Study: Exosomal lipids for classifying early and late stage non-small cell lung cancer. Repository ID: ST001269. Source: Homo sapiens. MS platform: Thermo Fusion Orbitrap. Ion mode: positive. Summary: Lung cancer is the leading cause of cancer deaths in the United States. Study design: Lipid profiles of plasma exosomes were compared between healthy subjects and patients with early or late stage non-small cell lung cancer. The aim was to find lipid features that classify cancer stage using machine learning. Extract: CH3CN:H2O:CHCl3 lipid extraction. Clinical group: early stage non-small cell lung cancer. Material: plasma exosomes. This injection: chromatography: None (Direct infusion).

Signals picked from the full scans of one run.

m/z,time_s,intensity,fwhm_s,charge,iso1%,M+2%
824.770,42,9.6e5,76,1,53,-
647.459,42,7.6e5,92,1,39,-
880.833,42,3.7e5,60,1,67,-
898.771,42,2.9e5,97,1,53,-
926.802,42,2.5e5,60,-,-,-
838.786,42,2.3e5,60,-,-,-
782.723,42,1.6e5,81,-,-,-
972.771,42,1.5e5,108,-,-,-
368.425,47,1.3e7,59,1,26,-
666.618,47,4.0e6,216,1,48,-
654.640,47,3.7e6,65,1,44,-
682.671,47,3.5e6,59,1,50,11
696.686,47,3.2e6,70,1,50,-
724.718,47,2.9e6,54,1,52,-
668.655,47,2.8e6,59,1,48,-
710.702,47,2.6e6,59,1,51,-
640.624,47,2.1e6,54,1,45,44
738.733,47,2.1e6,48,1,48,-
340.394,47,1.8e6,54,-,-,-
283.175,47,1.8e6,70,-,-,-
626.608,47,1.4e6,75,1,41,-
400.379,47,1.3e6,108,-,-,-
752.749,47,1.2e6,70,1,55,-
638.608,47,1.2e6,113,1,43,-
666.640,47,1.1e6,97,1,50,-
659.595,47,9.4e5,140,1,42,-
850.786,47,9.2e5,49,1,56,-
876.801,47,9.0e5,65,-,-,-
690.618,47,9.0e5,216,1,55,-
372.347,47,8.0e5,119,-,-,-
703.575,47,6.9e5,210,1,41,-
874.786,47,6.4e5,210,-,-,-
673.611,47,6.2e5,146,-,-,-
852.802,47,6.1e5,76,1,63,-
701.642,47,5.9e5,167,-,-,-
766.765,47,5.5e5,59,-,-,-
594.161,47,5.4e5,76,1,30,-
796.739,47,5.0e5,76,1,52,-
610.577,47,4.9e5,113,-,-,-
383.331,47,4.9e5,54,-,-,-
612.593,47,4.8e5,59,-,-,-
572.525,47,4.7e5,59,-,-,-
631.564,47,4.2e5,130,-,-,-
743.689,47,3.4e5,118,-,-,-
367.336,47,3.3e5,48,-,-,-
872.770,47,2.7e5,210,-,-,-
810.755,47,2.7e5,76,1,67,-
830.802,47,2.6e5,210,-,-,-
908.864,47,2.2e5,60,-,-,-
820.739,47,1.9e5,124,-,-,-
900.801,47,1.9e5,129,-,-,-
1194.818,47,1.8e5,210,1,76,-
878.808,47,1.7e5,205,-,-,-
444.405,47,1.6e5,103,-,-,-
898.786,47,1.6e5,108,-,-,-
399.347,47,1.5e5,65,-,-,-
468.390,47,1.3e5,92,-,-,-
419.316,47,1.3e5,232,-,-,-
482.405,47,1.2e5,108,-,-,-
526.431,47,9.0e4,81,-,-,-
202.078,53,3.5e6,410,-,-,-
675.678,53,2.7e6,216,1,51,-
668.634,53,1.6e6,216,1,49,-
645.579,53,5.7e5,103,-,-,-
641.606,53,2.7e5,216,-,-,-
813.620,53,2.7e5,210,-,-,-
846.755,53,2.1e5,210,1,78,-
648.629,53,1.2e5,38,-,-,-
369.352,58,2.5e6,210,1,32,-
687.626,58,7.0e5,146,1,52,-
729.673,58,4.6e5,108,-,-,-
822.755,58,4.1e5,210,1,61,-
399.326,58,2.4e5,97,-,-,-
497.343,58,2.1e5,216,-,-,-
768.708,58,1.9e5,76,-,-,-
414.431,58,1.5e5,81,-,-,-
692.655,58,1.5e5,48,-,-,-
877.805,63,5.7e5,210,1,57,-
875.789,63,3.7e5,210,-,-,-
813.684,63,2.9e5,210,1,59,-
788.608,63,2.8e5,216,-,-,-
733.557,63,2.7e5,216,-,-,-
902.817,63,1.8e5,146,-,-,-
427.378,63,1.5e5,70,-,-,-
512.416,63,9.6e4,76,-,-,-
811.604,69,7.5e5,216,1,24,-
848.770,69,6.9e5,210,1,49,-
808.585,69,5.9e5,162,-,-,-
715.658,69,4.7e5,146,-,-,-
807.573,69,3.0e5,210,-,-,-
786.592,69,1.8e5,210,-,-,-
391.284,69,1.5e5,329,-,-,-
371.316,69,1.4e5,216,-,-,-
759.663,69,1.2e5,97,-,-,-
837.620,69,1.0e5,183,-,-,-
415.212,74,3.5e5,221,1,24,-
755.620,74,1.9e5,205,-,-,-
701.559,74,9.7e4,178,-,-,-
614.587,74,9.0e4,161,-,-,-
771.720,74,8.8e4,38,-,-,-
